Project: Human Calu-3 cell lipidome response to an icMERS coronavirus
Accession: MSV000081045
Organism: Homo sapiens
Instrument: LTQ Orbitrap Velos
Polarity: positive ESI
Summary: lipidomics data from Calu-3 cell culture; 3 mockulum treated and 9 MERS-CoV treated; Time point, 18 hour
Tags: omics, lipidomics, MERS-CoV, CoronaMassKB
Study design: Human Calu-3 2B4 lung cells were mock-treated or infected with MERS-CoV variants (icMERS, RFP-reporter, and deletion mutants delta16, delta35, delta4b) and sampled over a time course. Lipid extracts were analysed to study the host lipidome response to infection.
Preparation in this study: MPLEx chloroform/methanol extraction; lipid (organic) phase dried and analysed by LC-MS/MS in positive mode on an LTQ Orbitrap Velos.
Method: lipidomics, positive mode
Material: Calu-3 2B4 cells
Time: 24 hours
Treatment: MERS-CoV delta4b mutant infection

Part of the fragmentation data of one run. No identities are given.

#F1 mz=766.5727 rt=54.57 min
| m/z | rel. int. |
|---|---|
| 184.0277 | 100 |
| 339.3357 | 1 |
| 480.4177 | 3 |
| 526.4127 | 12 |
| 625.5818 | 88 |
| 626.2700 | 2 |
| 668.5711 | 3 |
| 706.6054 | 3 |
| 707.6116 | 2 |
| 722.7113 | 1 |

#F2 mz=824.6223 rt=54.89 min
| m/z | rel. int. |
|---|---|
| 184.0126 | 47 |
| 185.0370 | 11 |
| 242.0466 | 5 |
| 262.0835 | 5 |
| 426.4003 | 6 |
| 464.3973 | 7 |
| 520.4512 | 5 |
| 528.2520 | 5 |
| 544.4366 | 7 |
| 551.6229 | 7 |
| 583.8661 | 10 |
| 611.6657 | 5 |
| 613.6698 | 5 |
| 625.5826 | 52 |
| 627.6537 | 9 |
| 639.7176 | 71 |
| 641.4625 | 8 |
| 655.0422 | 6 |
| 683.5923 | 10 |
| 701.6622 | 9 |
| 726.7097 | 6 |
| 737.6690 | 9 |
| 739.6689 | 8 |
| 742.7382 | 61 |
| 748.6356 | 10 |
| 764.2275 | 16 |
| 764.9024 | 5 |
| 765.6639 | 46 |
| 766.7012 | 100 |
| 781.9379 | 5 |
| 792.4833 | 10 |
| 796.4809 | 5 |
| 806.7383 | 49 |
| 807.6299 | 26 |
| 815.3069 | 7 |
| 816.2985 | 8 |

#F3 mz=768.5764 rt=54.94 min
| m/z | rel. int. |
|---|---|
| 183.9633 | 100 |
| 184.9522 | 24 |
| 185.9670 | 6 |
| 480.4076 | 1 |
| 481.4058 | 2 |
| 482.3808 | 1 |
| 526.3643 | 3 |
| 527.3681 | 8 |
| 528.3868 | 4 |
| 585.5101 | 5 |
| 627.5981 | 3 |
| 708.5843 | 3 |
| 709.5588 | 26 |

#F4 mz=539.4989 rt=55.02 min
| m/z | rel. int. |
|---|---|
| 449.4212 | 1 |
| 467.4541 | 2 |
| 520.8132 | 7 |
| 521.5165 | 100 |
| 522.5717 | 2 |

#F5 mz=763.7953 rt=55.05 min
| m/z | rel. int. |
|---|---|
| 135.1165 | 1 |
| 146.9812 | 20 |
| 164.0070 | 2 |
| 184.0725 | 34 |
| 185.0763 | 8 |
| 186.0770 | 6 |
| 279.2662 | 4 |
| 382.4028 | 100 |
| 559.5067 | 7 |
| 581.4863 | 8 |
| 623.4993 | 2 |
| 665.4506 | 2 |
| 705.4799 | 44 |
| 721.4907 | 1 |

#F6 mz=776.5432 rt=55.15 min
| m/z | rel. int. |
|---|---|
| 184.0127 | 2 |
| 292.3384 | 2 |
| 293.3169 | 3 |
| 385.3197 | 19 |
| 386.3084 | 35 |
| 387.3195 | 20 |
| 390.3230 | 75 |
| 391.2986 | 100 |
| 392.2837 | 47 |
| 416.3645 | 1 |
| 577.5669 | 1 |
| 591.6055 | 2 |
| 635.5704 | 3 |
| 717.7077 | 1 |
| 757.6228 | 8 |
| 758.6271 | 25 |

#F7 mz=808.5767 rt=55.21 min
| m/z | rel. int. |
|---|---|
| 183.9501 | 100 |
| 184.7762 | 2 |
| 225.0696 | 2 |
| 478.4108 | 2 |
| 504.3984 | 2 |
| 583.5825 | 2 |
| 607.6450 | 1 |
| 623.5982 | 2 |
| 624.6744 | 7 |
| 625.5831 | 9 |
| 628.6909 | 3 |
| 646.7449 | 1 |
| 653.5818 | 1 |
| 667.5739 | 1 |
| 679.9630 | 1 |
| 680.6467 | 1 |
| 726.6199 | 1 |
| 747.6330 | 3 |
| 748.5848 | 40 |
| 749.5554 | 45 |
| 750.7026 | 4 |
| 789.8746 | 1 |
| 790.6469 | 2 |
| 791.7074 | 1 |

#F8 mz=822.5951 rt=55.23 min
| m/z | rel. int. |
|---|---|
| 183.9310 | 100 |
| 184.8966 | 2 |
| 387.2551 | 4 |
| 437.2802 | 1 |
| 510.3793 | 1 |
| 518.3333 | 6 |
| 526.4283 | 1 |
| 540.2222 | 2 |
| 544.3504 | 2 |
| 554.4990 | 1 |
| 566.2763 | 1 |
| 611.6276 | 1 |
| 637.5618 | 3 |
| 639.4393 | 17 |
| 681.5085 | 2 |
| 724.6566 | 2 |
| 740.5613 | 42 |
| 762.6437 | 2 |
| 763.4999 | 15 |
| 764.5417 | 2 |
| 779.5734 | 1 |
| 790.6980 | 2 |
| 804.5906 | 4 |
| 805.5933 | 2 |

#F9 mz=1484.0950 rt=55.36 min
| m/z | rel. int. |
|---|---|
| 502.5140 | 6 |
| 557.5354 | 16 |
| 681.5303 | 19 |
| 716.6980 | 50 |
| 718.7379 | 57 |
| 722.4409 | 8 |
| 740.6580 | 13 |
| 742.7675 | 100 |
| 756.9996 | 30 |
| 760.4720 | 20 |
| 764.0799 | 6 |
| 766.8641 | 57 |
| 767.8249 | 7 |
| 768.8162 | 71 |
| 780.7120 | 10 |
| 794.9425 | 10 |
| 899.9801 | 3 |
| 901.8881 | 12 |
| 907.6826 | 19 |
| 925.5105 | 17 |
| 947.6469 | 12 |

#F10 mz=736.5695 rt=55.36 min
| m/z | rel. int. |
|---|---|
| 124.9992 | 4 |
| 184.0725 | 100 |
| 185.0762 | 27 |
| 186.0770 | 10 |

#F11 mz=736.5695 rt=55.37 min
| m/z | rel. int. |
|---|---|
| 184.0169 | 100 |
| 185.0167 | 27 |
| 186.0130 | 12 |
| 378.3303 | 2 |
| 498.5079 | 1 |

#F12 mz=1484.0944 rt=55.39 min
| m/z | rel. int. |
|---|---|
| 521.7548 | 2 |
| 586.7919 | 4 |
| 667.5658 | 26 |
| 718.1299 | 23 |
| 718.7468 | 43 |
| 719.5934 | 3 |
| 720.5837 | 2 |
| 723.4963 | 5 |
| 726.8174 | 12 |
| 727.6292 | 3 |
| 732.7886 | 7 |
| 742.7866 | 30 |
| 743.6538 | 10 |
| 744.6781 | 100 |
| 756.5149 | 14 |
| 758.7219 | 18 |
| 761.7633 | 4 |
| 768.6140 | 71 |
| 769.2240 | 5 |
| 769.9115 | 6 |
| 782.7574 | 34 |
| 829.8861 | 11 |
| 901.8622 | 2 |
| 925.7936 | 56 |
| 926.6934 | 8 |
| 928.2302 | 3 |
| 951.7413 | 27 |
| 1425.0096 | 10 |
| 1427.0999 | 6 |
| 1442.3707 | 4 |
| 1444.0881 | 3 |

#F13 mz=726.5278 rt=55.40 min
| m/z | rel. int. |
|---|---|
| 266.2908 | 2 |
| 267.2282 | 3 |
| 284.3272 | 1 |
| 361.2596 | 17 |
| 362.2773 | 33 |
| 363.2875 | 20 |
| 364.2621 | 75 |
| 365.2439 | 100 |
| 366.2397 | 46 |
| 600.5632 | 2 |
| 601.5501 | 6 |
| 602.5187 | 3 |
| 667.5223 | 11 |
| 707.5792 | 13 |
| 708.5583 | 32 |

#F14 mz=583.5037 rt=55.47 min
| m/z | rel. int. |
|---|---|
| 131.1201 | 3 |
| 134.9994 | 3 |
| 145.0138 | 2 |
| 149.0487 | 3 |
| 157.0720 | 2 |
| 159.0546 | 3 |
| 161.1036 | 2 |
| 171.0423 | 3 |
| 173.0707 | 3 |
| 175.0515 | 3 |
| 185.1187 | 4 |
| 189.1217 | 3 |
| 199.1390 | 3 |
| 201.0923 | 6 |
| 203.0920 | 8 |
| 219.1897 | 3 |
| 243.1057 | 2 |
| 259.1789 | 3 |
| 261.2038 | 5 |
| 267.2426 | 7 |
| 269.1834 | 20 |
| 271.2537 | 5 |
| 277.2920 | 6 |
| 279.2517 | 100 |
| 281.2633 | 2 |
| 285.1935 | 16 |
| 287.1884 | 5 |
| 297.3221 | 2 |
| 303.3109 | 3 |
| 305.3032 | 4 |
| 425.4360 | 5 |
| 491.5014 | 17 |
| 509.5616 | 9 |
| 527.3922 | 5 |
| 547.6255 | 6 |
| 565.5469 | 30 |

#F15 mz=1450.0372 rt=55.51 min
| m/z | rel. int. |
|---|---|
| 361.2658 | 9 |
| 362.2381 | 8 |
| 364.2544 | 26 |
| 365.2508 | 17 |
| 366.2784 | 2 |
| 484.3442 | 1 |
| 485.3485 | 2 |
| 583.5573 | 5 |
| 584.5457 | 10 |
| 585.5814 | 5 |
| 690.6273 | 2 |
| 706.5698 | 2 |
| 707.6373 | 4 |
| 708.6780 | 2 |
| 724.5491 | 57 |
| 725.5516 | 100 |
| 726.5548 | 48 |
| 760.6514 | 1 |
| 946.9431 | 6 |
| 947.8326 | 18 |
| 948.8411 | 22 |

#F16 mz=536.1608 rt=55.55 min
| m/z | rel. int. |
|---|---|
| 147.0653 | 20 |
| 149.0444 | 35 |
| 167.0549 | 2 |
| 207.0315 | 2 |
| 221.0838 | 13 |
| 223.0631 | 9 |
| 225.0421 | 2 |
| 239.0945 | 3 |
| 281.0502 | 100 |
| 297.0817 | 1 |
| 299.0606 | 47 |
| 326.9646 | 14 |
| 341.0168 | 16 |
| 344.9752 | 12 |
| 355.0688 | 3 |
| 359.0274 | 7 |
| 399.0046 | 1 |
| 415.0355 | 46 |
| 503.1058 | 3 |

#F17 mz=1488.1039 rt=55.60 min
| m/z | rel. int. |
|---|---|
| 600.6729 | 7 |
| 604.3095 | 5 |
| 669.5590 | 39 |
| 720.5250 | 21 |
| 723.4727 | 21 |
| 728.5734 | 84 |
| 729.2773 | 30 |
| 742.6526 | 9 |
| 743.5994 | 13 |
| 744.8246 | 100 |
| 758.5074 | 84 |
| 760.8468 | 9 |
| 768.7409 | 8 |
| 770.6180 | 8 |
| 782.7402 | 12 |
| 783.7964 | 45 |
| 784.7430 | 46 |
| 815.7856 | 63 |
| 929.8986 | 14 |
| 967.8568 | 12 |
| 1202.7028 | 26 |
| 1429.2076 | 10 |
| 1469.9033 | 24 |

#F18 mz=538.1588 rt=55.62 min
| m/z | rel. int. |
|---|---|
| 147.0653 | 34 |
| 148.0642 | 5 |
| 149.0444 | 59 |
| 149.0618 | 10 |
| 150.0432 | 8 |
| 151.0412 | 16 |
| 167.0552 | 5 |
| 221.0838 | 15 |
| 222.0847 | 4 |
| 223.0653 | 13 |
| 224.0633 | 3 |
| 225.0586 | 5 |
| 239.0945 | 3 |
| 241.0918 | 2 |
| 281.0504 | 86 |
| 282.0508 | 44 |
| 283.0475 | 100 |
| 299.0605 | 43 |
| 300.0614 | 20 |
| 301.0582 | 45 |
| 326.9643 | 9 |
| 327.9645 | 5 |
| 328.9625 | 20 |
| 341.0169 | 7 |
| 342.0180 | 6 |
| 343.0145 | 21 |
| 344.9755 | 7 |
| 345.9752 | 5 |
| 346.9734 | 16 |
| 357.0654 | 3 |
| 359.0284 | 4 |
| 361.0253 | 11 |
| 415.0352 | 10 |
| 416.0357 | 15 |
| 417.0334 | 81 |
| 505.1049 | 6 |

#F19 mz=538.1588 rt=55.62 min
| m/z | rel. int. |
|---|---|
| 281.0520 | 10 |
| 282.0437 | 5 |
| 283.0378 | 12 |
| 299.0467 | 2 |
| 301.0430 | 2 |
| 505.1119 | 44 |
| 519.5820 | 2 |
| 521.1248 | 100 |

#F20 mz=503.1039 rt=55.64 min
| m/z | rel. int. |
|---|---|
| 147.0653 | 49 |
| 149.0444 | 84 |
| 167.0548 | 6 |
| 207.0313 | 1 |
| 221.0838 | 27 |
| 225.0423 | 2 |
| 239.0943 | 5 |
| 265.0184 | 1 |
| 281.0502 | 100 |
| 283.0305 | 1 |
| 299.0606 | 45 |
| 324.9858 | 3 |
| 326.9646 | 41 |
| 341.0168 | 21 |
| 344.9752 | 32 |
| 359.0275 | 9 |
| 399.0051 | 2 |
| 415.0356 | 24 |

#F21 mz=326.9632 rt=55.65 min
| m/z | rel. int. |
|---|---|
| 89.0518 | 3 |
| 110.9906 | 4 |
| 141.0505 | 3 |
| 151.1748 | 4 |
| 174.9803 | 26 |
| 194.0315 | 3 |
| 203.1707 | 6 |
| 215.1927 | 3 |
| 221.1224 | 9 |
| 222.1294 | 3 |
| 227.1375 | 3 |
| 229.1315 | 13 |
| 239.1726 | 4 |
| 249.9559 | 3 |
| 251.0302 | 70 |
| 253.2176 | 4 |
| 265.2126 | 7 |
| 265.9601 | 5 |
| 266.9835 | 100 |
| 267.9552 | 5 |
| 281.2069 | 5 |
| 283.3341 | 8 |
| 284.2095 | 7 |
| 285.3025 | 11 |
| 290.2897 | 3 |
| 291.2946 | 14 |
| 297.0623 | 3 |
| 298.3305 | 3 |
| 299.1522 | 5 |
| 308.2094 | 13 |
| 309.2827 | 41 |
| 310.2598 | 3 |

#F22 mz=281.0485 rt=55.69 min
| m/z | rel. int. |
|---|---|
| 96.0061 | 3 |
| 107.0709 | 1 |
| 109.0709 | 4 |
| 114.0947 | 4 |
| 123.0404 | 5 |
| 136.1621 | 2 |
| 137.1106 | 2 |
| 139.0634 | 6 |
| 143.1111 | 3 |
| 149.1681 | 2 |
| 150.0842 | 2 |
| 151.0708 | 2 |
| 152.1449 | 3 |
| 155.0420 | 2 |
| 156.1303 | 6 |
| 165.1443 | 7 |
| 169.1952 | 2 |
| 170.2219 | 2 |
| 171.2138 | 5 |
| 177.2099 | 3 |
| 179.2313 | 6 |
| 180.1984 | 3 |
| 181.1577 | 2 |
| 182.0279 | 4 |
| 203.2318 | 1 |
| 205.1662 | 1 |
| 207.2624 | 3 |
| 207.8688 | 1 |
| 221.2205 | 4 |
| 235.2608 | 2 |
| 237.1835 | 1 |
| 245.2844 | 51 |
| 263.2509 | 100 |
| 265.1444 | 12 |
| 267.0579 | 9 |
| 269.0208 | 2 |

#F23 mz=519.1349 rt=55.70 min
| m/z | rel. int. |
|---|---|
| 105.0166 | 2 |
| 147.0649 | 28 |
| 149.0444 | 52 |
| 151.9078 | 2 |
| 167.0555 | 5 |
| 180.0524 | 2 |
| 207.0327 | 4 |
| 221.0835 | 13 |
| 225.0419 | 6 |
| 239.0934 | 3 |
| 265.0211 | 5 |
| 281.0498 | 100 |
| 283.0300 | 4 |
| 299.0602 | 45 |
| 324.9842 | 4 |
| 326.9644 | 25 |
| 341.0155 | 6 |
| 344.1622 | 2 |
| 344.9740 | 19 |
| 413.4263 | 2 |
| 435.6882 | 2 |

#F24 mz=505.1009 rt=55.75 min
| m/z | rel. int. |
|---|---|
| 147.0650 | 57 |
| 148.0641 | 6 |
| 149.0443 | 100 |
| 149.0616 | 15 |
| 150.0431 | 12 |
| 151.0410 | 27 |
| 167.0548 | 8 |
| 221.0836 | 25 |
| 222.0847 | 6 |
| 223.0800 | 13 |
| 225.0384 | 2 |
| 239.0939 | 6 |
| 241.0896 | 3 |
| 263.1917 | 2 |
| 281.0502 | 62 |
| 282.0503 | 30 |
| 283.0471 | 82 |
| 299.0606 | 29 |
| 300.0610 | 14 |
| 301.0576 | 38 |
| 326.9624 | 14 |
| 327.9659 | 10 |
| 328.9619 | 37 |
| 341.0164 | 10 |
| 342.0177 | 7 |
| 343.0144 | 31 |
| 344.9736 | 11 |
| 345.9763 | 8 |
| 346.9728 | 32 |
| 359.0269 | 4 |
| 360.0291 | 4 |
| 361.0252 | 12 |
| 415.0351 | 10 |
| 416.0370 | 12 |
| 417.0329 | 71 |
| 445.2704 | 7 |

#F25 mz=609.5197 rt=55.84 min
| m/z | rel. int. |
|---|---|
| 135.0257 | 5 |
| 147.0888 | 3 |
| 149.1664 | 3 |
| 159.0451 | 3 |
| 161.0638 | 3 |
| 171.0389 | 5 |
| 173.1385 | 4 |
| 175.1125 | 6 |
| 185.1552 | 3 |
| 187.1261 | 3 |
| 189.0842 | 3 |
| 199.1701 | 4 |
| 201.1469 | 5 |
| 203.1325 | 3 |
| 213.1291 | 6 |
| 261.2648 | 4 |
| 267.2512 | 4 |
| 269.1902 | 10 |
| 271.2584 | 4 |
| 277.2705 | 6 |
| 279.2542 | 100 |
| 285.2846 | 8 |
| 287.2616 | 7 |
| 303.2610 | 3 |
| 305.3470 | 33 |
| 311.2526 | 7 |
| 313.2493 | 4 |
| 329.2812 | 3 |
| 355.1487 | 7 |
| 517.6700 | 7 |
| 535.5627 | 7 |
| 553.5653 | 4 |
| 573.5922 | 6 |
| 590.7593 | 7 |
| 591.6519 | 50 |
| 592.4631 | 4 |

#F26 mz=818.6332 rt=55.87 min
| m/z | rel. int. |
|---|---|
| 183.9637 | 79 |
| 506.4760 | 1 |
| 552.4245 | 6 |
| 605.8380 | 2 |
| 633.6146 | 11 |
| 635.7433 | 1 |
| 677.6592 | 4 |
| 691.0864 | 1 |
| 695.5805 | 2 |
| 758.5740 | 5 |
| 759.6257 | 44 |
| 760.6512 | 100 |
| 800.6863 | 4 |
| 801.7650 | 1 |

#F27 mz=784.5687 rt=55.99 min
| m/z | rel. int. |
|---|---|
| 117.0239 | 3 |
| 146.9813 | 70 |
| 147.9849 | 7 |
| 148.9863 | 4 |
| 184.0727 | 100 |
| 255.3103 | 2 |
| 295.0573 | 2 |
| 322.0750 | 3 |
| 382.7437 | 2 |
| 401.4413 | 2 |
| 468.2598 | 4 |
| 578.5240 | 8 |
| 579.5228 | 32 |
| 599.4960 | 8 |
| 600.5018 | 22 |
| 601.5046 | 80 |
| 643.4749 | 4 |
| 660.5390 | 3 |
| 724.4966 | 9 |
| 725.4984 | 61 |
| 741.4827 | 6 |
| 781.3406 | 4 |
| 784.5701 | 48 |

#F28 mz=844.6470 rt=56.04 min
| m/z | rel. int. |
|---|---|
| 97.1003 | 3 |
| 102.8735 | 1 |
| 121.9723 | 1 |
| 124.9986 | 2 |
| 136.9263 | 1 |
| 146.9812 | 18 |
| 184.0725 | 100 |
| 193.7741 | 1 |
| 207.0534 | 2 |
| 219.1733 | 2 |
| 291.8036 | 1 |
| 310.9455 | 1 |
| 356.0300 | 1 |
| 442.9168 | 2 |
| 462.0989 | 1 |
| 463.9464 | 2 |
| 476.3895 | 2 |
| 491.7868 | 1 |
| 638.5446 | 2 |
| 639.5596 | 6 |
| 643.4433 | 1 |
| 660.5433 | 5 |
| 661.5439 | 16 |
| 725.1240 | 2 |
| 784.5242 | 3 |
| 785.5327 | 20 |
| 787.8934 | 2 |

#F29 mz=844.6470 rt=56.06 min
| m/z | rel. int. |
|---|---|
| 183.9888 | 5 |
| 588.6624 | 1 |
| 658.8620 | 1 |
| 659.7829 | 12 |
| 661.6842 | 3 |
| 703.8735 | 1 |
| 723.9004 | 1 |
| 757.3527 | 1 |
| 762.7089 | 1 |
| 782.7357 | 1 |
| 784.6284 | 20 |
| 785.6324 | 100 |
| 786.6885 | 65 |
| 808.5918 | 1 |
| 809.8712 | 2 |
| 826.6746 | 7 |

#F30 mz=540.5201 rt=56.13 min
| m/z | rel. int. |
|---|---|
| 147.0654 | 17 |
| 148.0664 | 4 |
| 149.0442 | 38 |
| 149.0614 | 11 |
| 150.0425 | 7 |
| 151.0410 | 20 |
| 157.0537 | 4 |
| 221.0848 | 6 |
| 223.0791 | 9 |
| 224.0703 | 4 |
| 225.0585 | 5 |
| 281.0499 | 28 |
| 282.0508 | 23 |
| 283.0468 | 100 |
| 284.0477 | 30 |
| 285.0441 | 38 |
| 299.0602 | 19 |
| 300.0596 | 11 |
| 301.0576 | 42 |
| 302.0586 | 20 |
| 303.0558 | 18 |
| 328.9624 | 9 |
| 330.9575 | 6 |
| 343.0130 | 10 |
| 343.8828 | 4 |
| 344.0168 | 6 |
| 345.0096 | 10 |
| 346.9719 | 5 |
| 361.0244 | 7 |
| 417.0323 | 33 |
| 418.0327 | 22 |
| 419.0309 | 86 |
| 420.4306 | 5 |
| 434.8793 | 4 |
| 440.4199 | 4 |
| 507.0994 | 25 |

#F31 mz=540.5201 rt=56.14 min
| m/z | rel. int. |
|---|---|
| 281.1191 | 1 |
| 281.9695 | 1 |
| 283.0597 | 3 |
| 284.1043 | 2 |
| 285.0726 | 2 |
| 507.0580 | 15 |
| 508.2211 | 1 |
| 520.8220 | 1 |
| 522.4933 | 100 |
| 523.1766 | 40 |
| 524.2067 | 5 |

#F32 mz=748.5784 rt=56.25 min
| m/z | rel. int. |
|---|---|
| 184.0039 | 100 |
| 185.0065 | 1 |
| 364.2654 | 20 |
| 385.2831 | 8 |
| 412.2997 | 1 |
| 496.3680 | 1 |
| 607.5577 | 3 |
| 625.5876 | 2 |
| 704.5809 | 3 |
| 705.5499 | 18 |
| 730.6614 | 3 |

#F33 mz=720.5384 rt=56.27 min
| m/z | rel. int. |
|---|---|
| 184.0330 | 12 |
| 185.0287 | 2 |
| 577.6384 | 10 |
| 578.7220 | 23 |
| 579.6454 | 100 |

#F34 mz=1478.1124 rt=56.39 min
| m/z | rel. int. |
|---|---|
| 593.2824 | 2 |
| 692.5840 | 6 |
| 693.7664 | 8 |
| 706.8740 | 5 |
| 718.7817 | 100 |
| 719.7345 | 91 |
| 732.7986 | 15 |
| 733.7350 | 15 |
| 734.7910 | 2 |
| 739.8448 | 2 |
| 744.7056 | 2 |
| 745.7573 | 2 |
| 748.9348 | 3 |
| 749.9033 | 2 |
| 760.6078 | 81 |
| 761.6932 | 54 |
| 762.5652 | 3 |
| 763.3035 | 2 |
| 774.7448 | 7 |
| 775.8021 | 11 |
| 787.3221 | 5 |
| 787.9927 | 2 |
| 790.7994 | 2 |
| 803.8485 | 3 |
| 808.9557 | 2 |
| 852.6841 | 2 |
| 901.7501 | 6 |
| 929.7670 | 5 |
| 943.8098 | 8 |
| 944.8124 | 9 |
| 945.7395 | 2 |
| 970.7596 | 5 |
| 1299.9532 | 3 |
| 1334.0006 | 10 |
| 1417.9495 | 4 |
| 1420.1584 | 5 |

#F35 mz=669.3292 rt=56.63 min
| m/z | rel. int. |
|---|---|
| 151.1519 | 1 |
| 181.1953 | 2 |
| 195.1891 | 1 |
| 277.2552 | 9 |
| 295.2614 | 100 |
| 312.2881 | 2 |
| 339.9865 | 37 |
| 650.1495 | 4 |
| 651.5083 | 17 |
| 652.3396 | 80 |

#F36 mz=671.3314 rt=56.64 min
| m/z | rel. int. |
|---|---|
| 139.1153 | 1 |
| 165.1763 | 2 |
| 181.2241 | 1 |
| 277.3401 | 6 |
| 295.3104 | 51 |
| 296.3372 | 19 |
| 297.3347 | 24 |
| 340.0690 | 14 |
| 341.0484 | 7 |
| 342.0667 | 15 |
| 611.6292 | 1 |
| 651.6282 | 2 |
| 652.6135 | 5 |
| 654.2445 | 100 |
| 654.9396 | 3 |

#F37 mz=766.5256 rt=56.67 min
| m/z | rel. int. |
|---|---|
| 163.9028 | 4 |
| 183.9857 | 15 |
| 378.2884 | 3 |
| 379.2859 | 4 |
| 380.2617 | 2 |
| 388.2972 | 1 |
| 389.2914 | 1 |
| 441.2645 | 1 |
| 484.3526 | 1 |
| 526.3499 | 2 |
| 603.5941 | 3 |
| 625.5360 | 49 |
| 643.6553 | 6 |
| 668.5432 | 2 |
| 706.5685 | 2 |
| 707.5367 | 21 |
| 723.5096 | 100 |
| 747.6609 | 1 |
| 748.6274 | 1 |

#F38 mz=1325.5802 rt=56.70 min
| m/z | rel. int. |
|---|---|
| 522.3549 | 7 |
| 540.8005 | 14 |
| 566.6526 | 24 |
| 569.3571 | 10 |
| 721.8826 | 6 |
| 732.7871 | 6 |
| 741.7234 | 6 |
| 743.7983 | 12 |
| 745.5386 | 5 |
| 750.0225 | 7 |
| 755.7639 | 4 |
| 757.7866 | 5 |
| 758.6972 | 12 |
| 760.6197 | 39 |
| 774.5124 | 12 |
| 783.6277 | 14 |
| 786.5948 | 100 |
| 787.7604 | 11 |
| 788.5316 | 9 |
| 809.6345 | 13 |
| 836.8451 | 6 |
| 856.0317 | 6 |
| 956.1107 | 6 |
| 981.9106 | 9 |
| 996.0516 | 9 |
| 1012.8439 | 6 |
| 1036.5858 | 6 |
| 1120.4502 | 10 |
| 1131.1826 | 5 |
| 1185.0476 | 8 |
| 1194.4519 | 7 |
| 1265.8612 | 23 |
| 1267.1050 | 7 |
| 1290.2172 | 4 |
| 1307.0416 | 11 |
| 1307.8367 | 6 |

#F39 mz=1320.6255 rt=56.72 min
| m/z | rel. int. |
|---|---|
| 412.6806 | 23 |
| 498.4127 | 39 |
| 556.5977 | 28 |
| 577.7606 | 25 |
| 603.6213 | 32 |
| 702.7547 | 41 |
| 723.5349 | 20 |
| 768.6755 | 39 |
| 777.5544 | 20 |
| 781.6011 | 49 |
| 782.7177 | 30 |
| 783.7812 | 22 |
| 784.8680 | 20 |
| 786.7148 | 26 |
| 808.6093 | 49 |
| 809.5417 | 20 |
| 810.8028 | 53 |
| 813.6284 | 22 |
| 822.0757 | 27 |
| 833.7009 | 30 |
| 840.6443 | 18 |
| 976.5582 | 28 |
| 1023.7046 | 20 |
| 1032.5383 | 29 |
| 1074.8831 | 55 |
| 1118.7859 | 18 |
| 1164.1359 | 31 |
| 1187.9839 | 34 |
| 1224.1803 | 28 |
| 1226.7355 | 20 |
| 1259.9734 | 49 |
| 1260.9025 | 67 |
| 1277.1797 | 100 |
| 1284.8889 | 19 |
| 1301.9830 | 33 |
| 1303.2543 | 64 |

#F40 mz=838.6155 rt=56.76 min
| m/z | rel. int. |
|---|---|
| 183.9840 | 100 |
| 184.9587 | 26 |
| 185.9742 | 8 |
| 525.4495 | 1 |
| 526.4680 | 1 |
| 553.4722 | 1 |
| 653.6041 | 11 |
| 655.6531 | 1 |
| 715.3157 | 1 |
| 778.6997 | 1 |
| 779.5991 | 3 |
| 820.7359 | 1 |
